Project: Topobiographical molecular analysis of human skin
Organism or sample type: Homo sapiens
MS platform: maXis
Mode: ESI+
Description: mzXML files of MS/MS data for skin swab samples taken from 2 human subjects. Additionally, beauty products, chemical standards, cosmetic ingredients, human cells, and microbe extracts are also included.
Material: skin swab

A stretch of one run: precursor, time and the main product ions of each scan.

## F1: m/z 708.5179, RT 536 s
203.067 4
251.045 4
256.237 4
259.164 4
265.159 4
269.257 3
286.003 4
308.146 4
327.075 13
328.080 7
329.091 4
365.137 100
365.310 4
366.139 42
383.141 20
384.147 4
439.202 26
440.208 6
441.202 4
486.399 4
495.265 15
496.263 9
663.455 38
663.626 4
664.456 26
665.460 8
705.370 4
708.514 21

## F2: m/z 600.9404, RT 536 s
115.112 37
117.093 26
173.154 100
175.134 12
176.137 20
214.156 34
231.197 12
232.196 13
233.171 21
234.177 12
243.177 17
261.107 14
269.715 23
272.695 10
298.738 21
299.249 17
309.241 12
329.257 10
347.282 11
357.287 16
359.266 11
365.140 23
540.885 11
597.950 57
598.453 73
598.867 10
598.956 37
599.398 14

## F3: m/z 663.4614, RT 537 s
231.191 14
251.049 30
255.168 14
268.282 14
269.260 21
277.946 19
285.875 15
301.218 15
305.092 13
307.111 14
323.177 13
327.079 77
328.079 20
366.139 16
383.141 100
384.151 27
388.273 13
439.201 57
440.203 24
444.330 13
495.262 25
496.278 22
551.330 30
597.145 14
597.957 16
607.391 83
608.392 64
609.389 26

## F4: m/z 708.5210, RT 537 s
142.977 4
231.198 4
243.100 4
251.043 5
252.048 4
269.253 7
307.109 5
327.079 11
338.119 4
365.132 100
366.139 31
367.139 11
369.220 4
383.142 25
385.154 7
439.200 41
440.205 5
441.212 5
495.264 18
496.268 11
601.848 4
607.403 6
663.452 38
664.454 16
665.453 8
705.464 4
706.644 4
708.513 20

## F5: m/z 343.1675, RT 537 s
105.034 42
106.038 6
163.076 100
164.077 16
217.200 7
281.078 6
341.217 5

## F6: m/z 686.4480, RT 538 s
135.116 9
137.132 10
144.023 10
168.993 8
185.139 13
233.174 14
235.154 9
249.138 9
256.154 11
290.730 8
301.225 8
329.091 9
331.219 8
345.919 8
356.077 9
358.087 11
432.961 8
437.283 8
442.197 8
481.355 8
537.865 9
609.410 10
665.452 10
666.459 11
677.026 8
683.072 8
683.166 9
686.440 100

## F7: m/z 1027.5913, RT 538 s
129.993 6
243.101 4
338.101 5
351.760 5
365.134 100
365.192 5
366.139 26
440.206 4
495.261 4
496.269 9
503.330 6
551.332 4
664.472 6
685.426 17
686.437 6
687.424 6
1027.595 4

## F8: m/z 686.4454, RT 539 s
147.082 54
157.122 52
158.128 63
158.962 52
164.918 52
212.183 50
215.165 46
233.173 83
243.167 56
248.994 79
285.086 48
285.842 52
293.194 63
330.073 46
331.715 56
338.745 48
342.231 56
347.285 46
349.270 48
389.277 60
407.300 48
439.294 58
476.330 48
665.446 100
666.463 52
666.647 48
679.989 48
684.621 73

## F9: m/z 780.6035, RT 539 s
115.109 15
116.082 15
116.115 8
117.088 13
173.152 14
174.158 15
205.209 8
211.012 9
217.092 9
231.198 10
233.178 8
245.177 8
289.237 12
299.936 9
302.860 8
324.143 8
337.102 13
358.069 9
365.133 10
365.185 9
366.150 10
393.222 9
424.328 9
435.338 8
620.394 8
772.023 9
778.524 17
780.593 100

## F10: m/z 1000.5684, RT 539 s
125.094 11
227.140 6
336.857 5
337.104 100
338.106 26
339.113 17
340.775 6
392.898 6
512.670 6
545.329 6
611.394 7
621.693 6
685.430 17
686.428 11

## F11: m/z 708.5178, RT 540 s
327.079 5
328.089 3
365.136 100
366.139 24
367.143 5
383.142 9
439.205 7
440.206 4
495.264 5
607.398 3
663.451 17
664.451 12
708.513 15

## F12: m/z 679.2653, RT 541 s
251.049 3
327.077 13
337.105 53
337.268 3
338.107 16
365.136 100
366.139 30
367.145 4
383.140 23
384.140 7
385.145 3
439.202 27
440.206 7
495.263 12
607.386 5
663.452 66
664.455 20
665.463 4
675.374 3

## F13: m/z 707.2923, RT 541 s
145.101 3
147.123 3
173.149 4
192.039 3
250.256 4
266.978 3
283.155 4
307.100 4
308.086 4
308.118 4
327.078 8
328.082 5
337.096 6
345.087 4
365.135 100
366.138 48
367.143 5
383.144 8
438.273 3
439.201 24
440.202 6
442.441 4
496.265 4
556.047 5
607.378 7
663.461 22
664.444 5
703.495 4

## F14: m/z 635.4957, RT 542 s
116.118 7
117.095 8
123.935 7
159.140 7
188.027 7
215.188 11
231.201 7
233.179 8
241.221 11
269.720 11
283.256 16
298.732 8
301.225 7
365.140 10
366.132 7
428.327 7
587.480 7
597.510 8
626.976 21
627.382 7
627.477 13
627.976 8
628.513 9
629.962 8
632.398 8
632.453 8
633.406 14
635.488 100

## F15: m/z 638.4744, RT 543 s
107.050 15
107.968 16
173.150 34
233.178 12
241.208 14
257.190 11
285.815 11
289.244 12
301.160 13
307.246 12
325.203 24
333.165 11
336.812 11
365.135 24
386.305 14
447.277 11
503.342 16
545.371 12
626.974 27
627.469 20
627.935 15
627.980 22
635.485 100
635.580 15
635.907 13
635.984 68
636.500 65
638.470 95

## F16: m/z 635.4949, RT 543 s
115.112 69
117.092 38
173.158 44
176.132 24
214.154 28
231.194 29
237.223 23
241.200 24
247.205 23
247.887 22
252.050 22
261.217 25
301.215 25
305.075 23
347.281 22
385.801 22
411.294 24
440.821 33
626.971 100
627.481 99
627.976 33
628.487 34
629.456 38
630.462 29
633.472 29

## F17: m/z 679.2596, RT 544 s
184.888 5
298.750 3
327.079 7
337.105 43
338.108 11
339.107 3
365.136 100
366.139 19
374.450 3
383.144 9
439.203 7
440.204 4
495.271 5
501.379 3
607.405 3
663.457 25
664.454 6
665.460 5

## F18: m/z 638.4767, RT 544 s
99.080 5
115.111 7
117.092 6
173.155 14
174.124 5
175.128 9
217.077 7
231.193 7
243.176 6
246.824 5
298.931 5
323.195 6
366.143 7
414.758 5
485.349 5
542.334 6
556.854 6
616.918 6
626.979 10
627.483 29
627.975 8
629.453 12
629.956 8
630.025 6
635.487 100
635.987 72
636.484 26
638.469 41

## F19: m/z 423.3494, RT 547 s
127.108 30
164.133 32
165.164 35
195.116 32
205.103 32
214.961 38
227.116 29
256.944 29
285.261 29
323.145 32
337.103 100
338.106 26
339.099 27
365.150 26
377.324 24
378.311 30
405.356 29
421.340 53

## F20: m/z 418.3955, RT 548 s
93.070 4
95.085 3
107.970 3
141.115 4
145.123 9
163.074 9
163.129 4
167.029 3
171.140 7
216.913 3
233.088 4
250.096 3
250.914 3
262.919 4
269.107 3
269.864 4
281.255 4
283.263 100
284.013 4
284.265 20
284.824 3
285.260 8
337.107 14
353.209 3
367.259 3
401.356 8
403.374 3
416.346 3

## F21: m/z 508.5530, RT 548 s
99.050 66
102.093 84
106.042 100
109.065 69
131.084 59
133.104 72
142.941 66
177.167 59
184.893 75
213.067 72
237.241 59
256.270 69
282.937 75
286.306 66
309.276 91
321.246 59
337.109 62
366.149 53
370.815 69
384.236 69
423.358 59
424.812 69
440.161 59
449.805 53
469.826 59
471.780 62
484.830 59
485.821 66

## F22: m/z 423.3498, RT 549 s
93.068 6
107.966 7
177.107 7
193.154 6
195.122 10
216.152 6
219.132 7
250.900 6
255.936 4
257.126 5
269.868 5
281.839 5
286.912 6
288.055 6
311.166 5
337.101 14
338.113 6
340.163 5
355.163 5
366.130 6
377.315 12
378.323 5
396.363 6
401.207 7
406.361 6
407.015 7
421.213 4
423.344 100

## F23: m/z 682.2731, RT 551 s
337.105 44
338.107 19
339.110 5
359.031 3
365.135 100
366.139 40
367.144 5
439.213 3
552.330 4
663.457 3
664.445 4
676.550 3
679.960 3

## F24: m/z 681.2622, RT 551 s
243.096 3
337.105 46
338.109 16
365.136 100
366.139 27
367.138 6
495.260 3
607.390 3
677.494 4

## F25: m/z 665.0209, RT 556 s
114.893 23
115.111 37
117.091 23
161.133 21
173.151 90
173.180 21
239.039 21
298.731 24
327.754 23
328.265 21
337.113 25
347.271 21
429.288 22
577.390 21
620.122 22
655.991 71
656.497 100
656.996 21
657.511 33
658.977 48
659.734 23
661.488 31
661.877 21
662.501 39
662.595 24
663.057 23
663.440 22
663.482 31

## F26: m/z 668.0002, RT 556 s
115.075 8
115.112 15
129.092 8
143.106 8
173.155 37
175.109 7
231.192 11
233.179 12
270.217 7
328.236 7
329.878 7
338.108 7
359.251 8
365.138 9
366.130 8
371.239 14
387.268 8
601.446 8
645.970 7
655.998 22
656.494 17
659.479 7
664.410 7
664.506 57
665.008 100
665.512 52
666.015 22
667.993 43

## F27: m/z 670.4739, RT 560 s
173.152 5
272.197 4
429.283 3
658.467 3
658.971 7
666.987 72
667.487 100
667.989 39
668.491 18
670.465 21

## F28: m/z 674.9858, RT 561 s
163.077 5
207.024 4
252.903 4
255.184 4
255.234 4
269.243 5
289.241 5
291.222 5
298.268 4
333.125 5
335.215 5
337.106 40
338.109 6
351.861 5
361.195 4
365.136 100
366.134 8
417.991 5
495.094 4
495.271 4
539.425 4
593.100 5
669.710 7
670.973 5
671.141 5
671.484 5
671.806 5
672.486 4

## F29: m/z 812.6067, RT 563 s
173.154 8
174.150 6
176.134 5
199.125 5
202.116 5
221.148 5
231.198 5
232.196 5
233.175 8
262.107 6
272.194 5
283.265 5
298.746 5
365.138 9
365.189 6
576.483 5
577.328 6
669.456 5
737.525 7
764.959 5
801.101 7
803.565 5
809.106 7
809.533 5
809.612 50
809.924 5
810.115 100
810.620 50

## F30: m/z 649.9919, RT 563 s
133.090 3
141.089 3
141.109 5
209.127 3
256.240 4
333.307 3
337.105 100
337.170 3
338.107 23
339.108 8
465.346 3
646.506 4
648.488 3
649.990 9

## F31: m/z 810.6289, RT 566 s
83.108 19
115.077 43
115.114 29
117.088 19
157.122 27
173.154 29
191.071 21
214.160 17
231.188 21
283.264 69
284.267 17
289.230 19
307.243 19
327.139 18
356.787 19
371.242 19
379.267 17
737.471 18
788.611 19
804.089 18
804.803 18
806.690 27
806.823 23
807.691 18
807.953 17
808.587 19
808.675 33
810.619 100

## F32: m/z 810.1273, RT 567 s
115.112 36
157.127 18
173.153 79
174.156 21
175.130 27
231.196 35
241.198 44
243.174 21
269.717 45
269.750 17
270.227 60
272.197 42
284.268 22
289.237 24
298.741 29
301.219 22
330.242 42
330.734 25
356.780 29
365.142 31
385.813 28
427.302 18
429.278 22
801.091 40
801.605 19
802.091 18
807.675 22
810.117 100

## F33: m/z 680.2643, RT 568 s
337.104 44
338.108 12
339.102 5
365.135 100
366.138 19
367.139 4

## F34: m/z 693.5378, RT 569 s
115.114 2
117.092 5
123.938 2
173.156 7
174.154 3
233.170 2
255.236 4
298.728 2
356.781 2
359.262 2
381.112 4
409.256 2
429.278 3
436.917 2
531.978 2
640.756 2
674.685 2
685.016 6
685.398 2
685.500 8
687.534 3
690.059 2
690.780 2
693.530 100

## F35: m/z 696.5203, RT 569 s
115.113 17
173.152 41
217.086 7
231.196 8
249.210 7
255.229 8
269.710 8
270.217 8
328.269 7
356.785 8
381.106 10
386.305 7
489.742 7
648.515 7
685.015 10
685.521 12
686.523 7
687.497 7
687.982 13
693.178 9
693.529 92
693.614 10
694.031 100
694.534 78
694.896 7

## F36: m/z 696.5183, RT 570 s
115.110 8
117.090 7
173.153 11
174.155 4
214.157 4
231.192 9
232.198 3
233.177 3
234.176 4
243.176 5
269.719 4
270.224 4
289.237 5
405.322 3
425.320 4
429.283 5
685.016 11
685.519 8
686.026 6
686.488 4
687.494 3
688.485 4
693.529 85
694.031 100
694.436 4
694.533 41

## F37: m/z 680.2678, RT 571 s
308.740 3
337.105 43
338.106 11
339.105 5
365.134 100
366.137 22
367.140 4
383.130 4
663.455 4

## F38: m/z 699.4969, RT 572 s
101.095 4
105.029 4
109.107 4
115.111 6
117.095 5
129.989 4
136.124 4
173.151 12
173.175 7
214.154 8
229.137 4
231.192 8
243.180 4
255.153 5
272.199 7
337.100 4
365.131 4
532.878 4
675.465 4
677.479 5
695.649 4
696.006 76
696.511 100
697.011 57
697.463 5
697.516 15
699.491 37

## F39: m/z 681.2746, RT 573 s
269.712 3
337.105 42
338.108 6
365.135 100
366.139 29
367.146 6
663.452 4
675.512 3

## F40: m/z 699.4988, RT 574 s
115.110 10
135.121 3
163.077 4
173.153 9
243.177 5
255.161 4
272.702 3
313.196 3
343.151 4
369.260 5
371.246 4
387.276 3
679.471 4
687.488 5
688.002 7
695.527 3
696.007 89
696.511 100
697.010 51
697.508 20
699.491 23

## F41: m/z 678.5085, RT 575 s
337.105 54
338.106 9
365.136 100
366.139 18
367.140 3
678.503 6

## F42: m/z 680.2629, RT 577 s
337.105 52
338.108 16
365.137 100
366.138 29
367.140 7
678.514 5

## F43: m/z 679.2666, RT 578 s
337.104 50
338.108 9
339.100 3
365.135 100
366.137 31
367.147 6

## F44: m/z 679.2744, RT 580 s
173.162 3
233.172 4
337.104 58
338.103 9
365.137 100
366.094 5
366.139 24
367.143 3

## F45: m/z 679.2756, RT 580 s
337.103 67
338.107 15
365.136 100
366.140 29
367.140 5

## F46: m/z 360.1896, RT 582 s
105.034 32
163.076 100
164.079 11

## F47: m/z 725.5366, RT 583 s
115.073 16
115.111 12
173.151 18
214.151 9
215.165 9
227.215 10
233.175 9
270.718 9
298.738 20
337.099 13
365.133 16
379.256 12
381.112 20
382.112 12
405.208 10
416.959 10
487.114 11
511.150 9
686.431 11
714.041 14
715.058 11
716.535 11
722.178 11
722.551 100
723.057 100
723.203 11
723.558 59
725.533 93

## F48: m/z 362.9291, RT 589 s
94.919 4
105.033 24
106.035 9
107.968 4
158.968 5
162.851 5
162.905 4
163.075 100
164.080 38
165.082 3
210.884 5
226.948 11
243.123 5
277.923 5
278.188 6
303.233 5
320.298 4
343.147 6
344.157 7
361.037 4

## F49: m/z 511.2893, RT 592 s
142.939 100
144.935 7
160.944 4
161.080 7
177.112 5
226.957 5
282.938 6
283.166 5
400.888 5
401.346 6
467.282 5
509.293 4
511.285 16

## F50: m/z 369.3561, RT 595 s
95.089 5
97.104 5
105.071 7
109.102 8
121.100 6
135.118 8
147.117 22
161.131 14
165.160 8
173.129 5
175.146 12
179.175 5
187.155 7
189.161 6
207.210 5
215.179 10
219.213 5
221.224 6
229.196 6
233.224 14
243.211 7
244.219 5
247.241 7
257.229 6
259.238 6
287.271 10
313.290 9
369.352 100

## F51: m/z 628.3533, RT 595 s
136.922 100
154.931 60
156.930 10
172.943 8
174.935 14
177.114 9
177.949 10
190.955 31
194.944 8
195.961 11
199.956 8
213.968 11
218.971 24
505.270 26
506.261 9
523.277 47
524.271 16
541.286 41
542.297 22
546.294 21
564.303 22
565.308 11
566.303 9
582.315 48
583.309 28
584.321 14
600.316 17
605.328 15

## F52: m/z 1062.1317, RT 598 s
105.069 6
112.085 12
131.086 6
134.113 5
141.113 100
142.113 16
157.102 5
191.104 5
197.129 7
219.115 5
322.969 6
349.209 5
365.120 6
384.201 7
505.814 6
517.734 5
532.120 7
551.331 5
568.333 5
612.337 6
626.088 8
718.894 5
869.895 6
884.482 6
934.209 5
